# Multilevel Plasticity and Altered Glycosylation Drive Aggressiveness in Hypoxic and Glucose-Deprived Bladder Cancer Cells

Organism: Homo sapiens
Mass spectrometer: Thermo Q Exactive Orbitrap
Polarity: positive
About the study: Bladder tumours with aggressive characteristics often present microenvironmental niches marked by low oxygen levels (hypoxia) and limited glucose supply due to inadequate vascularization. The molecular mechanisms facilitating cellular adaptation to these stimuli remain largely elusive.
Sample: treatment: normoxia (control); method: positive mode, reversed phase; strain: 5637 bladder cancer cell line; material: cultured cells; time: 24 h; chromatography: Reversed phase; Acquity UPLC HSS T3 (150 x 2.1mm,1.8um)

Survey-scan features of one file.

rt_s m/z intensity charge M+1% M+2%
971 148.9287 7.3e4 - - -
972 135.9802 2.1e5 - - -
972 259.0499 1.2e5 - - -
972 144.9662 8.1e4 - - -
972 140.1149 7.8e4 - - -
973 392.8148 1.5e5 - - -
973 265.9806 1.3e5 - - -
974 113.9509 1.5e5 - - -
974 136.0044 1.5e5 - - -
974 130.9500 1.3e5 - - -
974 190.9874 7.5e4 - - -
974 249.9387 7.3e4 - - -
974 471.7955 6.5e4 - - -
976 102.9481 8.3e4 - - -
976 110.0605 7.4e4 - - -
976 183.1379 6.8e4 - - -
977 143.1258 6.7e4 - - -
978 128.9902 7.0e4 - - -
978 219.0188 6.1e4 - - -
980 141.9645 1.7e5 - - -
980 120.0279 8.7e4 - - -
980 130.0434 7.7e4 - - -
980 115.9682 7.5e4 - - -
980 179.1431 6.4e4 - - -
981 210.9327 1.1e5 - - -
981 351.8387 7.2e4 - - -
982 136.0387 1.6e5 - - -
982 113.9771 1.5e5 - - -
982 130.9820 1.4e5 - - -
982 130.9507 1.0e5 - - -
983 121.0077 7.0e4 - - -
983 292.0601 6.9e4 - - -
985 184.9856 7.6e4 - - -
985 102.0222 7.5e4 - - -
985 111.0237 6.9e4 - - -
985 162.9562 6.5e4 - - -
986 109.0764 6.4e4 - - -
987 99.0141 3.4e5 - - -
987 139.0205 9.4e4 - - -
987 150.9510 8.6e4 - - -
988 160.9722 9.1e4 - - -
988 132.9766 7.2e4 - - -
988 158.0124 6.4e4 - - -
990 120.0281 8.9e4 - - -
990 113.9703 8.8e4 - - -
990 162.9737 7.7e4 - - -
990 232.0136 7.2e4 - - -
990 143.1257 6.8e4 - - -
991 127.0470 1.0e5 - - -
991 136.0835 7.1e4 - - -
991 175.9880 7.1e4 - - -
992 174.9533 8.8e4 - - -
992 83.0394 7.9e4 - - -
992 142.0348 7.2e4 - - -
995 136.0637 2.4e5 - - -
995 155.1430 8.2e4 - - -
996 119.0287 9.1e4 - - -
996 100.0843 6.3e4 - - -
997 179.1431 7.1e4 - - -
999 113.9704 8.0e4 - - -
999 173.9805 6.7e4 - - -
999 109.0764 6.4e4 - - -
999 128.9120 6.3e4 - - -
1000 113.9605 1.3e5 - - -
1000 183.1379 7.7e4 - - -
1000 149.0598 7.2e4 - - -
1000 109.0110 5.9e4 - - -
1000 115.9795 5.7e4 - - -
1001 136.0162 2.2e5 - - -
1001 141.9526 1.1e5 - - -
1001 160.9868 7.8e4 - - -
1002 258.8965 7.4e4 - - -
1002 246.8620 6.5e4 - - -
1002 146.0389 5.7e4 - - -
1004 136.0384 1.2e5 - - -
1004 113.9513 1.0e5 - - -
1004 219.1127 9.4e4 - - -
1004 106.9431 8.8e4 - - -
1004 143.1432 8.1e4 - - -
1004 115.5389 8.0e4 - - -
1004 168.1243 7.5e4 - - -
1004 172.1121 6.7e4 - - -
1005 99.0142 3.4e5 - - -
1005 141.9643 1.5e5 - - -
1005 130.9275 1.2e5 - - -
1005 100.9322 7.1e4 - - -
1005 134.0896 6.6e4 - - -
1005 173.0135 6.2e4 - - -
1006 119.0496 8.1e4 - - -
1006 163.0946 6.4e4 - - -
1008 130.9624 1.0e5 - - -
1008 141.9540 9.2e4 - - -
1008 171.1018 8.3e4 - - -
1008 120.0282 6.6e4 - - -
1009 131.0074 1.3e5 - - -
1009 142.0048 1.0e5 - - -
1009 132.0808 7.4e4 - - -
1009 151.9496 5.6e4 - - -
1010 136.0637 2.4e5 - - -
1010 160.9723 1.1e5 - - -
